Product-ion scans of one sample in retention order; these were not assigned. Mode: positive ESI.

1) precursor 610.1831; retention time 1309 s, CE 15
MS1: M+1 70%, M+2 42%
> 401.9867,"117"
> 357.0681,"195"
> 356.0700,"312"
> 355.0703,"1000"
> 282.0504,"164"
> 281.0507,"606"
> 267.9987,"140"
> 266.9996,"573"
> 221.0851,"434"
> 147.0657,"216"

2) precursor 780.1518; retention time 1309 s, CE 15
> 780.1592,"212"
> 780.1426,"225"
> 764.4402,"72"
> 726.8616,"155"
> 725.9979,"1000"
> 680.0483,"64"
> 669.0439,"80"
> 509.4523,"155"
> 449.3357,"60"
> 116.0007,"58"

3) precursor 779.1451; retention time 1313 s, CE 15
> 779.1537,"1000"
> 771.9834,"118"
> 745.3113,"81"
> 741.1777,"120"
> 732.0580,"85"
> 612.2185,"94"
> 546.3441,"85"
> 510.6222,"81"
> 499.1466,"111"
> 371.0409,"94"

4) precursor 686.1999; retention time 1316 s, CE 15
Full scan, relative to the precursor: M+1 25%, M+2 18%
> 431.0846,"339"
> 430.0911,"455"
> 357.0643,"297"
> 356.0694,"418"
> 355.0729,"301"
> 343.0168,"664"
> 342.0157,"671"
> 341.0188,"1000"
> 221.0860,"352"
> 207.0336,"411"

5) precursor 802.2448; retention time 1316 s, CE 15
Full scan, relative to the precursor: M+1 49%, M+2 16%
> 787.7407,"115"
> 783.6623,"112"
> 775.8242,"244"
> 624.5402,"103"
> 270.7991,"121"
> 266.2076,"115"
> 208.0273,"115"
> 203.1771,"845"
> 119.9009,"244"
> 119.8829,"1000"

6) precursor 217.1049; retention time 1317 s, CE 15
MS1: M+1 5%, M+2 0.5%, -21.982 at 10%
> 190.0905,"820"
> 185.0582,"872"
> 173.1348,"692"
> 170.0971,"487"
> 144.0847,"1000"
> 136.0458,"385"
> 123.0905,"1000"

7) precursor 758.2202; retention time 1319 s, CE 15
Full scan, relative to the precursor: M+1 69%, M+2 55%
> 415.0356,"156"
> 355.0713,"164"
> 341.0184,"484"
> 326.9669,"157"
> 282.0498,"224"
> 281.0510,"1000"
> 266.9979,"137"
> 221.0841,"310"
> 207.0320,"239"
> 147.0663,"220"

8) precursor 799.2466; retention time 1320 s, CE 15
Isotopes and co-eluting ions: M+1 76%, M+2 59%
> 756.3894,"636"
> 713.3555,"614"
> 664.5134,"727"
> 621.4051,"1000"
> 416.3278,"636"
> 358.3106,"750"
> 353.2697,"591"
> 282.8553,"795"
> 184.0743,"909"
> 137.0923,"795"

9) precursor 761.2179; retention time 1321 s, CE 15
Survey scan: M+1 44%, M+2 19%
> 431.0829,"348"
> 343.0148,"296"
> 342.0155,"244"
> 341.0187,"501"
> 283.0475,"571"
> 282.0505,"410"
> 281.0490,"1000"
> 221.0859,"378"
> 207.0327,"360"
> 147.0655,"676"

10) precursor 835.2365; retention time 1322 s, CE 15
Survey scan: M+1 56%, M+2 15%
> 835.2277,"264"
> 357.0671,"686"
> 356.0692,"495"
> 355.0676,"1000"
> 283.0485,"483"
> 282.0529,"463"
> 281.0532,"357"
> 266.9990,"356"
> 221.0870,"279"
> 221.0793,"246"

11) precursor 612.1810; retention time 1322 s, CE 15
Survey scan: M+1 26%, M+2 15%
> 357.0679,"350"
> 356.0706,"1000"
> 355.0692,"928"
> 281.0515,"704"
> 268.0007,"384"
> 267.0021,"505"
> 266.9945,"277"
> 222.0829,"346"
> 221.0850,"430"
> 149.0460,"275"

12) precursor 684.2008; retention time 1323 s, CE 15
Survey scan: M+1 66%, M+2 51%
> 430.0851,"159"
> 429.0861,"577"
> 355.0692,"508"
> 343.0133,"229"
> 342.0188,"274"
> 341.0165,"1000"
> 281.0497,"222"
> 266.9986,"319"
> 221.0849,"381"
> 207.0335,"304"

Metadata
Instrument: Waters SYNAPT G2-S
